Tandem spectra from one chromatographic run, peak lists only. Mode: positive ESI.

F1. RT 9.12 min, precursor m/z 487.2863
	109.1013/77
	185.0427/92
	325.2351/73
	469.3384/100

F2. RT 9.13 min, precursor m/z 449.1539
	89.0590/3
	95.0852/3
	97.1006/3
	109.1005/3
	133.0855/3
	133.1004/3
	147.1167/2
	235.0955/3
	243.0464/4
	257.0631/4
	271.0761/3
	365.0853/3
	383.0954/5
	385.1139/3
	403.1221/19
	408.1255/11
	413.3051/3
	421.1329/78
	426.1380/100
	431.2998/3
	444.1489/78
	449.1585/13

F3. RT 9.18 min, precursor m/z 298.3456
	116.1066/1
	298.3457/100

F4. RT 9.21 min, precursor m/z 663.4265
	663.4259/100

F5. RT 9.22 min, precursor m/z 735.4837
	735.4813/100
	735.5930/3
	735.6432/3

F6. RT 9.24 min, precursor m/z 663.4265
	663.4258/100

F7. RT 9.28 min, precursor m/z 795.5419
	795.5401/100

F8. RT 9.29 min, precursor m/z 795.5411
	795.5413/100
	795.6686/3
	795.7239/3

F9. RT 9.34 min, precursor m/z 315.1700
	114.9609/7
	115.9672/3
	116.9735/2
	147.0800/5
	153.1018/5
	154.1080/53
	170.0852/100
	181.0862/4
	186.1644/5
	187.1113/3
	250.0510/2
	251.0576/5
	269.1892/6
	283.1137/7
	315.1696/95

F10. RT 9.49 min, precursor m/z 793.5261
	793.5257/100

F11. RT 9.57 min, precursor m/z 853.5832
	853.5831/100
	853.7260/3
	853.7879/3

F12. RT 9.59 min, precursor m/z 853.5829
	853.5828/100
	853.7247/3
	853.7867/3

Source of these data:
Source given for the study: environmental samples
Mass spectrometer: LTQ Orbitrap Elite
Material: sea spray aerosol on filter
Title: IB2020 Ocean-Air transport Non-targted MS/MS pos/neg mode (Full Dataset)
